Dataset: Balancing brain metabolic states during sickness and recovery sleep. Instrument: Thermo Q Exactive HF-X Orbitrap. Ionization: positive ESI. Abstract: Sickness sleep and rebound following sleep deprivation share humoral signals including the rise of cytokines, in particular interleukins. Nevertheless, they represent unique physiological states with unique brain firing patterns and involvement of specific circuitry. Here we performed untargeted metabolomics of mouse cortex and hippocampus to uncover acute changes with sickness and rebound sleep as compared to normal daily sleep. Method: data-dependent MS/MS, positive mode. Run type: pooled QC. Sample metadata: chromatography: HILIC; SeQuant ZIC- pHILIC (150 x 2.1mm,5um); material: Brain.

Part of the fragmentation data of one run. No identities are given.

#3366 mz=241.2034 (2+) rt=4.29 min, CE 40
abundant (50-100%) | 171.113, 58.065, 241.201, 125.107
less abundant (15-50%) | 342.263, 123.117, 81.070
low abundance (0-15%) | 84.081, 126.092, 140.143

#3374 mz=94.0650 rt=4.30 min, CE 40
abundant (50-100%) | 94.065
low abundance (0-15%) | 62.266

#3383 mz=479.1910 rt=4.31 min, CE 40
abundant (50-100%) | 212.095
low abundance (0-15%) | 123.011, 90.091, 429.488, 394.859

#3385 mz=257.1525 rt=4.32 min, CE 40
abundant (50-100%) | 212.095
low abundance (0-15%) | 257.151, 108.044, 123.011, 194.117

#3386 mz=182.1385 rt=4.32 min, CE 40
abundant (50-100%) | 139.122
less abundant (15-50%) | 83.085, 135.151, 100.112, 100.075, 140.082

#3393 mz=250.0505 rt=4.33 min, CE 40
abundant (50-100%) | 250.051
less abundant (15-50%) | 160.966
low abundance (0-15%) | 233.196, 229.002, 204.081, 227.020, 128.046, 162.099

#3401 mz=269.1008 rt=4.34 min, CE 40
abundant (50-100%) | 136.062, 137.066

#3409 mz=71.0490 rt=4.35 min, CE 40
abundant (50-100%) | 71.049
low abundance (0-15%) | 53.039

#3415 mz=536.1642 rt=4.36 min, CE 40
abundant (50-100%) | 299.061
less abundant (15-50%) | 167.055, 73.046, 91.057, 149.045, 503.103
low abundance (0-15%) | 344.977, 415.035, 283.029, 266.998

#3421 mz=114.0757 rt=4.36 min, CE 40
abundant (50-100%) | 86.071
less abundant (15-50%) | 69.070
low abundance (0-15%) | 96.081, 79.054

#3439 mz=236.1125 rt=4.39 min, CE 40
abundant (50-100%) | 159.065
less abundant (15-50%) | 83.049, 114.060, 71.049
low abundance (0-15%) | 101.059, 219.110

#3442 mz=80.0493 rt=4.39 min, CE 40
abundant (50-100%) | 80.049
low abundance (0-15%) | 78.255, 72.828, 50.028

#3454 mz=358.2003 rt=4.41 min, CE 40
abundant (50-100%) | 191.825, 305.063, 283.136, 149.024, 331.350, 63.041

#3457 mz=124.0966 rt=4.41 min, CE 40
abundant (50-100%) | 83.060
less abundant (15-50%) | 107.060
low abundance (0-15%) | 60.077

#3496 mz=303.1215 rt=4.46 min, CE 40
abundant (50-100%) | 303.122
low abundance (0-15%) | 142.949, 154.804, 126.117

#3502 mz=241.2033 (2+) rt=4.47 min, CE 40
abundant (50-100%) | 58.065, 241.203
less abundant (15-50%) | 342.263, 123.117, 171.113, 81.070
low abundance (0-15%) | 125.107, 84.081, 227.468, 140.143

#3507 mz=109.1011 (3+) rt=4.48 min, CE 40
abundant (50-100%) | 109.101, 67.054
less abundant (15-50%) | 81.070
low abundance (0-15%) | 231.793, 231.815, 245.146, 107.346, 71.522, 72.281, 54.648

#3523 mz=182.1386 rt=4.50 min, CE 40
abundant (50-100%) | 135.151
less abundant (15-50%) | 139.124, 81.507, 87.612, 86.711, 101.491, 51.340

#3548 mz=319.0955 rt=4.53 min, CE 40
abundant (50-100%) | 319.096
low abundance (0-15%) | 128.950, 304.295, 53.899

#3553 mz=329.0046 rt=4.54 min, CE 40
abundant (50-100%) | 98.984
low abundance (0-15%) | 174.992, 176.989, 252.996

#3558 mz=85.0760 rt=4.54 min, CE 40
abundant (50-100%) | 85.076
less abundant (15-50%) | 67.054, 60.066

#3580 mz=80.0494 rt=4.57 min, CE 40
abundant (50-100%) | 80.049
low abundance (0-15%) | 67.447

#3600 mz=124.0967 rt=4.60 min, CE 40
abundant (50-100%) | 83.060
less abundant (15-50%) | 107.060

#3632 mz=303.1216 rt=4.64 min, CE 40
abundant (50-100%) | 303.122
low abundance (0-15%) | 229.733, 75.781, 75.777, 174.900, 184.863

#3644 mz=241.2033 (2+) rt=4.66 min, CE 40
abundant (50-100%) | 58.065, 241.202
less abundant (15-50%) | 342.263, 123.116, 171.112, 81.070, 125.107
low abundance (0-15%) | 84.081, 227.479, 140.143

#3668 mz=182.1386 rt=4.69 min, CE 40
abundant (50-100%) | 135.151
less abundant (15-50%) | 89.106
low abundance (0-15%) | 167.132, 148.987, 145.945, 73.973, 57.047

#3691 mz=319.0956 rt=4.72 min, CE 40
abundant (50-100%) | 319.096
less abundant (15-50%) | 170.970
low abundance (0-15%) | 157.108, 121.023, 50.965

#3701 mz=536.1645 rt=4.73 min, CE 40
abundant (50-100%) | 299.061
less abundant (15-50%) | 167.055, 73.047, 91.057, 149.045, 415.037, 344.976
low abundance (0-15%) | 283.030, 281.050, 225.043

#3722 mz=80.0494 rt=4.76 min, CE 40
abundant (50-100%) | 80.049
low abundance (0-15%) | 53.039

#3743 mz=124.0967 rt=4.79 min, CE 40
abundant (50-100%) | 83.060
less abundant (15-50%) | 107.060
low abundance (0-15%) | 60.076

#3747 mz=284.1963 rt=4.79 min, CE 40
abundant (50-100%) | 88.075, 239.139, 102.091, 57.070
less abundant (15-50%) | 193.134, 136.062, 71.085, 242.111, 121.980, 75.006

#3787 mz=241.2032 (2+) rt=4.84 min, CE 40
abundant (50-100%) | 58.065, 241.203, 342.263
less abundant (15-50%) | 171.113, 123.117, 125.107, 81.070, 84.081
low abundance (0-15%) | 196.097, 128.107

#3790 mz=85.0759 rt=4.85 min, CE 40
abundant (50-100%) | 85.076
less abundant (15-50%) | 68.024

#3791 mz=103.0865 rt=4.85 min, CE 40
abundant (50-100%) | 71.904

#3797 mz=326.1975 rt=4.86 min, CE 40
abundant (50-100%) | 281.140
less abundant (15-50%) | 101.059, 121.969, 178.795, 144.932

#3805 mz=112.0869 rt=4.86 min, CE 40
abundant (50-100%) | 112.087
less abundant (15-50%) | 95.060, 70.065, 57.045
low abundance (0-15%) | 84.081, 52.034

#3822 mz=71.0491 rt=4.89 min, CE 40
abundant (50-100%) | 71.049
less abundant (15-50%) | 53.039

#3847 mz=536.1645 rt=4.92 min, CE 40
abundant (50-100%) | 299.061
less abundant (15-50%) | 167.056, 73.047, 91.057, 149.045, 344.978, 266.999
low abundance (0-15%) | 503.109, 283.031, 281.049

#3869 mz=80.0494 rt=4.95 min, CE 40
abundant (50-100%) | 80.049

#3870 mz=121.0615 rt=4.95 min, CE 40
abundant (50-100%) | 61.040
low abundance (0-15%) | 112.794, 54.876, 85.969

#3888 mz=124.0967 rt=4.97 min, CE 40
abundant (50-100%) | 83.060
less abundant (15-50%) | 107.060
low abundance (0-15%) | 60.075

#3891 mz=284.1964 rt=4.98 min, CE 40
abundant (50-100%) | 88.076, 57.070, 102.091, 239.139
less abundant (15-50%) | 136.062, 193.134, 104.098, 145.057, 192.908

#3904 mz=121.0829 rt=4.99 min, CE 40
abundant (50-100%) | 61.040
low abundance (0-15%) | 121.084, 69.677, 51.866, 115.918, 67.456, 58.208, 54.448

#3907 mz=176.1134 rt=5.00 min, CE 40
abundant (50-100%) | 129.104
low abundance (0-15%) | 111.081, 176.113, 88.039, 134.045, 140.079

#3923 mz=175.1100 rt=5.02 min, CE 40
abundant (50-100%) | 128.101
low abundance (0-15%) | 175.110, 98.984, 110.078, 114.091, 129.104, 139.075, 133.102

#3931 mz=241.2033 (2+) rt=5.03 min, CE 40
abundant (50-100%) | 58.065, 171.113, 241.202
less abundant (15-50%) | 125.107, 342.263, 84.081, 196.096, 123.117, 128.107, 81.070

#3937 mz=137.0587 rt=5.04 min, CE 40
abundant (50-100%) | 110.035, 119.035, 94.040
low abundance (0-15%) | 82.040

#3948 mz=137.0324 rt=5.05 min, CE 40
abundant (50-100%) | 110.035, 119.035
less abundant (15-50%) | 94.040

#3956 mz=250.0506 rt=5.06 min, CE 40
abundant (50-100%) | 250.051
less abundant (15-50%) | 160.967
low abundance (0-15%) | 114.066, 83.096, 58.051, 70.004

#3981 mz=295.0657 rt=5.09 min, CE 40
abundant (50-100%) | 159.028
low abundance (0-15%) | 229.234, 218.273, 232.777, 73.079, 223.144

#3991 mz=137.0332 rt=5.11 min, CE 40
abundant (50-100%) | 110.035, 119.035, 94.040

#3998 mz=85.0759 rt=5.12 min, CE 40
abundant (50-100%) | 85.076
less abundant (15-50%) | 71.185, 65.841, 80.246, 78.921

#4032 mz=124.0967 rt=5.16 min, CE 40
abundant (50-100%) | 83.060
less abundant (15-50%) | 107.061
low abundance (0-15%) | 60.076

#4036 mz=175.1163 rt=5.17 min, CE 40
abundant (50-100%) | 128.101
low abundance (0-15%) | 110.078, 129.105, 139.076

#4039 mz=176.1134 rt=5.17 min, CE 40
abundant (50-100%) | 129.104
low abundance (0-15%) | 111.081, 176.113, 140.079

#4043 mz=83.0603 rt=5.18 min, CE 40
abundant (50-100%) | 83.060, 55.054

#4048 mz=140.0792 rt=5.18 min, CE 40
abundant (50-100%) | 111.081
less abundant (15-50%) | 140.081
low abundance (0-15%) | 116.972, 99.100, 112.095, 98.097

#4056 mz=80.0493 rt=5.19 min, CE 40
abundant (50-100%) | 80.049
low abundance (0-15%) | 78.713

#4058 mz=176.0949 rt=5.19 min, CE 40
abundant (50-100%) | 129.104
low abundance (0-15%) | 111.081, 140.079

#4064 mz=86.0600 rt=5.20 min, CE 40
abundant (50-100%) | 86.060
low abundance (0-15%) | 69.033
